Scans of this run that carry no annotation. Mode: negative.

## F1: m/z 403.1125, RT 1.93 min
strong (>30%): 96.9604
weak (<5%): 137.9877 79.9552

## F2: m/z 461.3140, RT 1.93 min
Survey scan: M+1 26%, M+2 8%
strong (>30%): 403.0868 303.2318
medium (5-30%): 259.2513 175.0526 157.0482 96.9577 59.0118
weak (<5%): 443.2437 302.2220 211.1030 204.0291 137.9926 122.9736 83.0186

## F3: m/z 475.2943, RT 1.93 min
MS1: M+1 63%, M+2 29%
strong (>30%): 461.2366 317.2082 122.9783
medium (5-30%): 375.1593 357.1653 303.2367 297.1449 295.0700 285.2273 279.2378 273.2237 269.1806 259.1970 253.0639 244.0909 233.0692 232.0726 229.0107 219.1703 205.0179 203.9950 192.0189 167.0180 157.0623 137.9959 80.9649 79.9552 61.9902

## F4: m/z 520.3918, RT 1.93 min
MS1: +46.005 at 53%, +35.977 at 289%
strong (>30%): 303.2367
medium (5-30%): 518.6585 478.2958 477.2975 462.2573 460.2020 317.2082 316.9505 306.2591 304.2311 302.2220 301.1992 285.2225 285.0920 281.2422 232.0705 229.1192 222.0298 210.0120 202.1087 180.0371 179.0391 152.9925 137.9877 122.9752 96.9618 79.9564 61.9891

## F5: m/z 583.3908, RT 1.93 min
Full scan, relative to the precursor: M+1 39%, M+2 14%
strong (>30%): 61.9880
medium (5-30%): 566.2401 553.3396 547.2836 539.2620 524.3195 520.3497 463.2549 304.2483 303.2270 286.2297 285.2130 258.2273 213.1025 205.0260 179.0316 142.9778 140.9834 139.9824 137.9926 129.0019 123.9824 122.9798 112.9571 83.0096 79.9614 60.0178 45.9959

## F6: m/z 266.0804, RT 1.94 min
strong (>30%): 194.0435 190.0531 182.0166 162.0233 158.0253 149.9863 140.9917 137.9843 136.9907 136.0122 132.0458 131.0385 122.9767 121.9611 119.9889 106.9789 97.9940 96.9590 94.9821 93.9754 80.9635 79.9589 61.9913 59.0150
medium (5-30%): 77.0380 71.9709 60.0135 45.9959

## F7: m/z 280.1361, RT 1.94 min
strong (>30%): 236.0953 124.0074 80.9648 79.9576
medium (5-30%): 252.0678 250.1037 206.0897 192.0324 190.0124 185.0035 183.0267 180.0389 178.0644 173.9776 167.0161 165.0027 148.9949 141.0051 139.9807 136.0122 134.0298 131.0417 124.9921 122.9751 99.0052 96.9576 82.9597 61.9913

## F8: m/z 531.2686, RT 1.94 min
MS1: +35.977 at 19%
strong (>30%): 487.2437 472.2266
medium (5-30%): 335.2944 78.9230
weak (<5%): 513.0822 204.0270 179.0371 122.9751 96.9576 61.9902

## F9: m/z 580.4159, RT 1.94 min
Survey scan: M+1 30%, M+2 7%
strong (>30%): 479.2919 303.2317 59.0139
medium (5-30%): 563.2275 521.2956 506.3370 487.2530 461.2907 301.2211 175.0637 122.9767
weak (<5%): 536.2538 478.2925 477.2788 472.2205 460.2802 459.2737 335.2918 285.2224 283.2086 259.2376 194.0728 193.0757 157.0446 126.9067 83.0160

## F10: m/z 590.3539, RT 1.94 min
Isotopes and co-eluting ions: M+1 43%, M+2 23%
strong (>30%): 511.1772 137.9843
medium (5-30%): 587.1864 546.2253 543.2046 514.1810 486.1958 484.1869 483.1855
weak (<5%): 555.1490 527.1709 513.1777 512.1785 79.9614

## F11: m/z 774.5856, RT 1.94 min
strong (>30%): 590.2040 546.2220 514.1873 513.1872 487.2127 486.1958 301.2162 255.2257 137.9876
medium (5-30%): 772.0074 715.5221 714.5413 590.3235 566.2733 563.1909 558.4916 557.1275 550.2627 547.0599 545.2010 544.5385 516.9890 513.4164 490.3475 472.3396 369.1219 303.2439 254.9945

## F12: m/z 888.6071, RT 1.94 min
strong (>30%): 814.5408
medium (5-30%): 838.5388 826.5407 813.5223 811.5355 774.5593 768.4817 767.4536 741.4537 301.2162
weak (<5%): 812.0039 303.2292 137.9876 122.9767

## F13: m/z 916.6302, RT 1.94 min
strong (>30%): 842.5805 814.5408
medium (5-30%): 888.5518 866.6046 854.5832 840.5463 839.5646 838.5347 826.5528 813.4983 812.4805 811.4634 803.4808 796.5090 795.4901 778.0284 769.4910 768.4583 767.4730 741.4613 329.2541 325.0854 303.2366 283.1968 137.9893 122.9735 111.0178 61.9890

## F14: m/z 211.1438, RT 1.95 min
strong (>30%): 152.9872 122.9813 121.0286 111.0045 110.0338 109.0235 107.0137 105.9508 99.0136 96.9632 94.9807 93.9713 87.0183 86.0066 84.0551 80.9686 79.9627 77.0393 75.0126 73.0322 71.0522 67.0185 66.0077 61.9868 57.0347 41.9999 41.0058 40.0210

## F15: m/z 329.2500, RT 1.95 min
strong (>30%): 211.1294 205.0359 199.1348 129.0944
medium (5-30%): 311.2246 299.2050 293.2141 275.2062 269.2520 227.1239 181.1228 179.1105 169.1240 167.0307 165.0551 162.0573 155.1379 151.0466 137.9843 122.9751 119.9750 109.0323 99.0807 96.9618 94.9780 80.9661 79.9551 59.0171

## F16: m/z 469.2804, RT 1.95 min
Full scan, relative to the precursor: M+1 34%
strong (>30%): 451.2350 255.2325
medium (5-30%): 213.0163 152.9959 122.9751
weak (<5%): 389.1389 388.8645 195.0098 124.0089

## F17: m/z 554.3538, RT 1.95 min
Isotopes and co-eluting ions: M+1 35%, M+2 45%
strong (>30%): 459.2647 301.2113 83.0173
medium (5-30%): 532.3040 504.3247 488.2555 355.2237 354.2523 336.2910 329.2439 315.1964 311.2246 303.2342 283.1968 257.2097 250.0504 183.9995 179.0390 175.0600 171.0098 157.0481 152.9942 137.9876 124.9716 122.9767 61.9857 57.0347 44.9987

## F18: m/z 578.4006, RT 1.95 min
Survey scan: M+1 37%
strong (>30%): 477.2849 301.2137 59.0128
medium (5-30%): 519.2921 504.3310 459.2647 175.0618 122.9767 83.0122
weak (<5%): 193.0757 157.0517 124.9716

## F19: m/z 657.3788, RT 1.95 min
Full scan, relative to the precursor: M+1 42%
strong (>30%): 137.9893
medium (5-30%): 519.3082 477.2819 301.2137 205.0319 80.9648 79.9589 59.0128
weak (<5%): 553.1641 459.2827 175.0637 120.9838 93.9740

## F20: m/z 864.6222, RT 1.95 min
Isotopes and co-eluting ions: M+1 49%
strong (>30%): 790.5315
medium (5-30%): 814.5247 301.2137
weak (<5%): 802.5450 744.4721

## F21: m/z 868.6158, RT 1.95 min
strong (>30%): 818.5725 806.5709 794.5590 790.5473 748.4959 747.5005
medium (5-30%): 864.5828 823.5254 814.5127 793.5294 791.5354 787.4999 780.4959 776.5161 744.4874 743.4717 721.4851 720.4512 668.4437 445.2725 329.2464 317.2331 304.2310 303.2292 301.2186 281.2491 122.9782 61.9890

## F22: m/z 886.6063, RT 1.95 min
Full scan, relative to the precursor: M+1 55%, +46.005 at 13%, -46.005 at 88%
strong (>30%): 812.5286
medium (5-30%): 868.5748 824.5259 818.5605 809.5031 806.5789 794.5708 791.5236 766.4650 765.4655 748.4998 747.4928 301.2113
weak (<5%): 854.5010 816.5634 793.5571 792.5558 721.4775 303.2292

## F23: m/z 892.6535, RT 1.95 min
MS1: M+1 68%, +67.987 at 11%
strong (>30%): 818.5685
medium (5-30%): 830.5858 815.5397 812.5246 772.5073 771.4804 329.2515
weak (<5%): 886.5756 833.5247 745.4847 303.2292

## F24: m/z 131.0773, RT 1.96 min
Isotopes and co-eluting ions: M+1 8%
strong (>30%): 100.9330 99.9303 89.0277 87.0498 85.0683 83.0519 71.0558 69.0003 59.0291 55.0204 44.9968 43.0215 41.9981 41.0022

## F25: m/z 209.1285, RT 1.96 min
strong (>30%): 138.0174 124.9717 123.9746 123.0329 121.0303 118.9736 106.9789 100.0132 96.9591 96.0452 93.9741 92.9931 81.9504 80.9598 79.9665 78.9593 77.0381 61.9880 59.0107 42.0026
medium (5-30%): 91.0291 85.0657 84.0101 82.9674 81.0749 71.0132 60.9742 55.0173

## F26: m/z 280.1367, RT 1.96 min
strong (>30%): 236.0933 136.0106 124.0074 80.9636 79.9539
medium (5-30%): 238.0732 208.0311 207.0573 185.0094 180.0334 178.0139 174.0259 167.0144 166.0152 164.9956 153.0117 151.9930 149.0053 125.9997 124.9733 122.9736 106.9760 96.9605 94.9849 91.0559 87.0066 59.0161 41.9999

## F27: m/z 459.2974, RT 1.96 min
strong (>30%): 301.2115 122.9752
medium (5-30%): 439.3176 429.2289 385.2126 381.1688 360.0821 355.1577 349.1424 323.1603 321.1626 300.2952 286.1513 283.2112 281.2493 177.0496 176.0488 175.0582 174.0890 169.0620 159.0818 157.0535 85.0333 83.0186 80.9611 79.9577 61.9891 59.0161

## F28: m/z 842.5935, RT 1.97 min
strong (>30%): 792.5485 790.5242 780.5515 768.5368 722.4787 721.4818
medium (5-30%): 767.5437 765.5399 748.5272 695.4713 642.4228 303.2344 302.2074 301.2140 255.2304 61.9913
weak (<5%): 766.5278 754.4831 720.5007 494.3204 480.3019 419.2690 317.2559 304.2361 122.9736

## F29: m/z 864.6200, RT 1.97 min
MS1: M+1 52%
strong (>30%): 790.5360
weak (<5%): 301.2164

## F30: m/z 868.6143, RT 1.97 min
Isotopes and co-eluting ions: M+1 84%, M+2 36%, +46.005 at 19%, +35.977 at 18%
strong (>30%): 818.5610 806.5596 804.5493 794.5635 792.5485 791.5320 748.5003 747.4933 61.9891
medium (5-30%): 866.5803 816.5560 793.5497 789.5169 746.4832 745.4852 721.4667 329.2543 303.2246 301.2213 281.2493
weak (<5%): 792.0856 780.4611 719.4713 668.4442 331.2565 317.2634 302.2123 255.2327

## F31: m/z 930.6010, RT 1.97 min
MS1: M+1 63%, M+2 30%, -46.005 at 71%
strong (>30%): 122.9767
medium (5-30%): 868.5465 818.5731 816.5640 806.5755 794.5674 793.5576 791.5479 748.4926 747.5049 721.4705 137.9861 124.9733 79.9552
weak (<5%): 794.3971 792.5485 780.5121 749.5080 745.4584 677.4157 668.4515 630.3801 329.2492 317.2433 180.0390 123.9652 96.9743 81.9516

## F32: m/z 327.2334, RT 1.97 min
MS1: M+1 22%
strong (>30%): 197.1193
medium (5-30%): 225.1545 211.1296 209.1149 199.1330 169.1241 122.9752 111.0816
weak (<5%): 309.2101 291.1892 183.1428 97.0643 59.0161

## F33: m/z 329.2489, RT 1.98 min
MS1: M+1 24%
strong (>30%): 327.2200 311.2174 211.1337 205.0280 199.1330 59.0139
medium (5-30%): 293.2143 242.1802 229.1469 227.1304 221.1512 197.1252 193.1227 181.1173 175.1177 169.1205 161.0482 155.1083 149.0980 129.0897 124.0137 122.9752 94.9822 87.0066 80.9649 79.9564 61.9924 58.0078

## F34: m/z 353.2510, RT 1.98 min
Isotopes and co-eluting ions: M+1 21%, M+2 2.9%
strong (>30%): 179.1426 155.0698
medium (5-30%): 295.1860 282.0299 277.1799 185.0820 169.0894 165.1256 161.1338 127.0762 111.0801
weak (<5%): 317.2033 279.2003 199.1350 167.1452 151.0778 137.0583 135.0829 122.9752 69.0330 59.0139 43.0196

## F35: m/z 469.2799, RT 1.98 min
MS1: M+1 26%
strong (>30%): 451.2383 255.2327
medium (5-30%): 213.0164 195.0001 155.0733 152.9943 122.9783
weak (<5%): 353.1874 353.0580 295.1909 277.1846 180.0334 179.1463 169.0876 127.0747 111.0786 94.9822

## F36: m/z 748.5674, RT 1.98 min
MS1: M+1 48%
strong (>30%): 301.2115 255.2327
medium (5-30%): 469.2693 464.3143 451.2472 329.2492 303.2246 257.2257 153.0012 122.9783
weak (<5%): 746.2413 712.2935 693.4419 470.1891 469.1384 462.2755 446.3172 436.2537 433.2065 431.7014 420.1816 415.2215 404.9738 393.1358 282.2542 275.2064 195.0119 155.0435

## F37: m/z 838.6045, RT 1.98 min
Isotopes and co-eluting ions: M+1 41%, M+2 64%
strong (>30%): 764.5215
medium (5-30%): 301.2140

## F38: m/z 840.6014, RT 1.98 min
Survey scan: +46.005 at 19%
strong (>30%): 766.5396 764.5215
medium (5-30%): 790.5360 778.5386 763.5155 720.4706 719.4638 693.4604 303.2270 301.2164 255.2282
weak (<5%): 838.5557

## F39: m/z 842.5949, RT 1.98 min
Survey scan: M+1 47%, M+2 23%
strong (>30%): 792.5405 790.5320 780.5397 768.5485 766.5356 765.5322 722.4825 721.4667
medium (5-30%): 840.5713 778.5386 767.5437 763.5427 720.4706 719.4487 695.4565 694.4377 693.4419 642.4299 480.3080 419.2575 303.2319 301.2115 285.2202 255.2327 61.9880
weak (<5%): 283.2065 281.2682 137.9877

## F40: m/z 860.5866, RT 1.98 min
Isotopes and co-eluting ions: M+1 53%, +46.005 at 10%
strong (>30%): 786.5070
medium (5-30%): 842.5363 798.5178 792.5445 780.5436 768.5329 739.4352 721.4705
weak (<5%): 810.4995 801.4670 790.5558 740.4597 722.5165 303.2319

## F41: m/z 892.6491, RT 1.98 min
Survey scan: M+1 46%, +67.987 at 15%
strong (>30%): 818.5610 792.5445
medium (5-30%): 866.5721 830.5662 804.5533 771.4888 745.4622
weak (<5%): 816.5600 772.5118 746.4985 329.2543 112.9541

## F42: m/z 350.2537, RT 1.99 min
strong (>30%): 206.0073 136.0107 126.9021 124.0059 122.9737 80.9662 79.9577
medium (5-30%): 225.0323 215.0643 214.1461 212.0700 210.0366 208.0252 207.0109 204.0132 198.1250 193.0798 187.1085 180.0278 178.0234 125.0095 97.0408 81.9568 78.9881 75.0139 74.0265 69.0377 61.9891

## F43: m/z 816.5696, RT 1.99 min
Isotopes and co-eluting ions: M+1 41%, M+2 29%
strong (>30%): 766.5322 764.5219
medium (5-30%): 814.5417 303.2370 301.2141 255.2350

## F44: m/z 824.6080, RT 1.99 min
strong (>30%): 764.5258 750.5436
medium (5-30%): 767.5402 766.5399 762.5260 704.4841 301.2166
weak (<5%): 816.5484 774.5289 763.5275 480.3083 303.2394

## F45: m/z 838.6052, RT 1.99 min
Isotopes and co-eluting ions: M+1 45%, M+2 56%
strong (>30%): 764.5219
medium (5-30%): 301.2166

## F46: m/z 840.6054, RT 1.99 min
strong (>30%): 766.5399 764.5258
medium (5-30%): 790.5285 778.5390 763.5120 720.4747 719.4529 303.2321
weak (<5%): 838.5643 693.4460 301.2141 255.2328

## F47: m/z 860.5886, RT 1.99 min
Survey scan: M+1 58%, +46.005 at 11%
strong (>30%): 786.5153 766.5399
medium (5-30%): 840.5677 798.4943 790.5246 778.5312 764.5336 720.4709 719.4604 301.2166
weak (<5%): 765.5248 763.5042 740.4485 739.4585 693.4497 329.2494 303.2272 255.2283

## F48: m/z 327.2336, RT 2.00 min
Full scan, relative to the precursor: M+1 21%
strong (>30%): 197.1234
medium (5-30%): 309.2003 291.1990 263.2036 251.1720 229.1449 211.1338 209.1252 199.1371 181.1288 169.1261 122.9753 111.0831 59.0161
weak (<5%): 223.1790 219.1808 193.1286 183.1505 179.1088 167.1090 165.1293 163.1093 137.0978 127.0731 115.0397 97.0685 79.9565 43.0178

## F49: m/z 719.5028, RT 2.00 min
strong (>30%): 435.2595 417.2401 387.0575 301.2214 281.2424 257.2258 255.2328 78.9606
medium (5-30%): 701.2018 637.1801 465.2113 437.2231 435.8197 415.2017 389.1477 329.2213 303.2394 253.2117 243.0209 206.0073 143.0367 137.9828 122.9830 113.0244 100.9034 96.9688 94.9795 79.9590

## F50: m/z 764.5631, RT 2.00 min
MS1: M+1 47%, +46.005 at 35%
strong (>30%): 301.2141 255.2328
medium (5-30%): 719.4943 480.3144 462.2909 303.2419 257.2236 203.1771 122.9768
weak (<5%): 720.3879 720.2333 719.3398 682.3995 576.3002 508.3096 506.2776 478.3023 312.1008 311.1556 302.2223 300.2856 281.2377 275.2042 253.2229 224.0721 180.0297 168.0495 78.9631

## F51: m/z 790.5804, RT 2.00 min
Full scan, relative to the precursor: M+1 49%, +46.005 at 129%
strong (>30%): 764.5297 301.2166
medium (5-30%): 738.5034 506.3155 329.2443 303.2296 283.2326 281.2495
weak (<5%): 788.0807 740.4868 731.4096 728.5013 716.5195 708.4808 682.4069 671.2634 666.3063 662.4160 526.2943 508.2747 488.3182 480.3114 327.2227 315.2093 311.1754 309.2745 257.2281 255.2305

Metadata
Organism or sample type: Haliotis discus hannai
MS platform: ABI Sciex 5600 TripleTOF
Treatment: 31 °C acute heat for 3 hours
Method: negative ion mode, HILIC
Acclimation: 30 °C for 62 days
Material: hepatopancreas
Sample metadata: chromatography: HILIC; Acquity UPLC BEH Amide (100 x 2.1mm, 1.7µm); heat exposure: group H exposure to 31°C for 3hours
Dataset: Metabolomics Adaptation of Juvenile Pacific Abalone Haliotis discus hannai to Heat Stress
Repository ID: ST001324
